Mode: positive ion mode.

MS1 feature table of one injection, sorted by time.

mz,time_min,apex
110.522,17.93,4.4e1
172.003,17.93,3.8e1
109.027,17.93,2.2e1
509.718,17.93,1.0e1
208.427,17.93,9.7e0
494.824,17.94,3.1e1
330.814,17.94,9.1e0
176.978,17.94,1.5e1
238.374,17.94,1.0e1
714.589,17.94,9.0e0
183.993,17.95,3.3e1
127.462,17.95,1.8e1
141.001,17.95,1.7e1
129.957,17.95,1.5e1
134.481,17.95,6.5e0
150.464,17.95,4.1e0
112.964,17.96,4.3e1
263.878,17.96,3.7e1
146.981,17.96,2.5e1
153.007,17.96,2.1e1
148.475,17.96,1.4e1
136.467,17.96,1.4e1
359.824,17.96,1.0e1
122.971,17.96,1.0e1
483.765,17.96,4.1e0
172.968,17.97,1.9e1
289.895,17.97,1.0e1
299.914,17.98,4.1e1
454.793,17.98,1.1e1
199.018,17.98,1.0e1
145.939,17.99,2.9e1
597.664,17.99,2.0e1
202.020,17.99,1.4e1
109.967,17.99,9.1e0
116.976,17.99,5.3e0
403.809,17.99,5.1e0
110.525,17.99,3.6e1
318.805,17.99,2.8e1
137.990,17.99,2.4e1
406.801,17.99,2.2e1
163.995,17.99,1.7e1
176.983,17.99,1.1e1
130.011,17.99,8.1e0
107.083,17.99,6.1e0
415.776,17.99,5.1e0
256.899,18.00,3.2e1
196.000,18.00,9.1e0
253.835,18.00,5.1e0
156.980,18.01,3.0e1
122.964,18.01,5.1e0
244.876,18.02,2.9e1
219.028,18.02,5.1e0
112.967,18.03,3.7e1
291.869,18.03,1.4e1
581.656,18.03,1.1e1
452.766,18.03,9.2e0
238.381,18.04,1.4e1
102.097,18.04,1.3e1
149.959,18.05,2.7e1
160.980,18.05,1.2e1
286.896,18.05,1.6e1
131.938,18.05,1.4e1
186.429,18.05,8.1e0
219.935,18.05,6.1e0
332.802,18.05,5.3e0
115.968,18.06,3.6e1
140.964,18.06,3.5e1
144.992,18.06,2.5e1
125.974,18.06,1.3e1
148.479,18.06,1.2e1
262.867,18.07,2.8e1
478.734,18.07,1.6e1
274.339,18.07,7.1e0
169.983,18.08,2.5e1
126.973,18.08,1.6e1
109.970,18.08,6.1e0
275.899,18.09,3.7e1
112.961,18.09,3.5e1
218.876,18.09,1.9e1
293.859,18.10,1.5e1
110.522,18.10,1.5e1
131.978,18.10,1.9e1
186.436,18.10,7.1e0
172.964,18.10,5.3e0
277.927,18.11,1.2e1
176.976,18.11,1.1e1
199.020,18.11,5.1e0
469.794,18.11,4.4e0
115.974,18.12,4.1e1
149.963,18.12,2.2e1
414.759,18.12,1.4e1
480.734,18.13,3.3e1
124.966,18.13,9.1e0
406.811,18.14,1.8e1
117.938,18.14,1.3e1
310.854,18.16,1.3e1
127.465,18.16,9.1e0
108.964,18.16,7.9e0
225.907,18.17,6.1e0
115.970,18.18,3.4e1
